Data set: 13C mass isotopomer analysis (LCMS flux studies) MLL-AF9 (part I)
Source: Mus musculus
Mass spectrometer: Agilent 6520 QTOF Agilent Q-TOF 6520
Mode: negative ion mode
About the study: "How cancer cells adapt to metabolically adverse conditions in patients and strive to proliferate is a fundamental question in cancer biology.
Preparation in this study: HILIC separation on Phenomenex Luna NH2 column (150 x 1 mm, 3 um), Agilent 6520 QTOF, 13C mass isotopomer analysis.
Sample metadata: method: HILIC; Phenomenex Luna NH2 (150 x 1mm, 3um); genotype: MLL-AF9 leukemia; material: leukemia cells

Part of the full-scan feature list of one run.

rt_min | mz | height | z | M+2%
16.96 | 350.048 | 2.9e3 | - | -
16.98 | 353.003 | 3.6e3 | - | -
16.98 | 351.052 | 3.4e3 | - | -
17.01 | 148.862 | 1.5e3 | - | -
17.04 | 230.013 | 2.2e3 | - | -
17.04 | 685.200 | 1.7e3 | 1 | -
17.08 | 259.920 | 4.9e3 | - | -
17.08 | 175.041 | 4.6e3 | - | -
17.08 | 160.044 | 4.3e3 | 1 | -
17.08 | 234.919 | 1.9e3 | - | -
17.08 | 521.111 | 1.4e3 | - | -
17.09 | 324.022 | 5.2e3 | - | -
17.09 | 329.092 | 2.0e3 | - | -
17.09 | 390.128 | 1.5e3 | - | -
17.09 | 346.065 | 1.4e3 | - | -
17.09 | 436.104 | 1.4e3 | - | -
17.09 | 313.907 | 1.2e3 | - | -
17.13 | 325.031 | 3.8e3 | 1 | 41
17.13 | 635.254 | 1.5e3 | - | -
17.14 | 422.092 | 4.1e3 | - | -
17.16 | 519.109 | 2.6e3 | 1 | 60
17.16 | 189.039 | 2.5e3 | - | -
17.16 | 329.095 | 2.0e3 | - | -
17.16 | 452.096 | 1.9e3 | - | -
17.16 | 198.952 | 1.5e3 | - | -
17.18 | 237.004 | 1.6e3 | - | -
17.19 | 621.036 | 3.6e3 | 1 | -
17.19 | 380.905 | 2.2e3 | 1 | 18
17.19 | 329.921 | 2.2e3 | - | -
17.19 | 210.932 | 2.1e3 | - | -
17.19 | 235.180 | 1.3e3 | - | -
17.19 | 263.008 | 1.2e3 | - | -
17.21 | 443.131 | 3.4e3 | - | -
17.21 | 423.093 | 1.6e3 | - | -
17.21 | 664.319 | 1.3e3 | - | -
17.21 | 502.258 | 1.3e3 | - | -
17.23 | 618.237 | 2.5e3 | - | -
17.23 | 617.238 | 1.9e3 | - | -
17.23 | 308.077 | 1.5e3 | - | -
17.23 | 431.176 | 1.3e3 | - | -
17.24 | 234.919 | 1.6e3 | - | -
17.26 | 210.930 | 2.0e3 | - | -
17.28 | 402.994 | 2.8e3 | - | -
17.29 | 271.999 | 3.4e3 | - | -
17.29 | 616.980 | 2.0e3 | - | -
17.29 | 389.122 | 1.8e3 | - | -
17.29 | 415.176 | 1.3e3 | - | -
17.29 | 519.271 | 1.2e3 | - | -
17.31 | 422.103 | 1.5e3 | - | -
17.33 | 620.018 | 3.1e3 | - | -
17.33 | 331.104 | 2.7e3 | - | -
17.33 | 330.079 | 1.8e3 | - | -
17.33 | 327.030 | 1.7e3 | - | -
17.34 | 274.051 | 3.2e3 | - | -
17.34 | 399.051 | 1.2e3 | - | -
17.36 | 347.089 | 1.9e3 | - | -
17.36 | 527.277 | 1.5e3 | - | -
17.36 | 488.271 | 1.4e3 | - | -
17.36 | 474.230 | 1.2e3 | - | -
17.38 | 444.133 | 1.4e3 | - | -
17.38 | 117.017 | 1.2e3 | - | -
17.39 | 248.042 | 1.6e3 | - | -
17.41 | 805.986 | 5.3e3 | - | -
17.41 | 442.133 | 2.7e3 | - | -
17.41 | 141.016 | 1.6e3 | - | -
17.41 | 451.303 | 1.4e3 | - | -
17.41 | 311.912 | 1.3e3 | - | -
17.41 | 177.025 | 1.2e3 | - | -
17.43 | 871.407 | 1.6e3 | 1 | -
17.43 | 531.283 | 1.5e3 | 1 | -
17.44 | 345.089 | 3.9e3 | - | -
17.44 | 327.039 | 1.8e3 | - | -
17.44 | 196.902 | 1.3e3 | - | -
17.44 | 664.324 | 1.3e3 | 1 | -
17.48 | 304.064 | 1.6e3 | - | -
17.49 | 152.985 | 2.1e3 | - | -
17.49 | 422.108 | 1.5e3 | - | -
17.49 | 587.223 | 1.3e3 | 1 | -
17.51 | 85.030 | 1.2e3 | - | -
17.53 | 129.019 | 3.7e3 | - | -
17.53 | 173.004 | 2.7e3 | - | -
17.53 | 186.991 | 1.8e3 | - | -
17.54 | 184.985 | 4.5e3 | - | -
17.54 | 325.031 | 3.6e3 | - | -
17.54 | 210.934 | 2.2e3 | - | -
17.54 | 672.221 | 1.7e3 | - | -
17.54 | 173.957 | 1.3e3 | - | -
17.58 | 307.079 | 2.2e3 | - | -
17.58 | 489.273 | 2.1e3 | - | -
17.59 | 479.298 | 1.7e3 | - | -
17.59 | 543.282 | 1.4e3 | - | -
17.59 | 502.255 | 1.3e3 | - | -
17.59 | 379.910 | 1.3e3 | - | -
17.61 | 330.080 | 1.8e3 | - | -
17.61 | 143.106 | 1.8e3 | - | -
17.61 | 313.907 | 1.7e3 | - | -
17.61 | 317.095 | 1.6e3 | - | -
17.63 | 157.122 | 2.5e3 | - | -
17.64 | 329.920 | 2.4e3 | - | -
17.66 | 199.804 | 1.4e3 | - | -
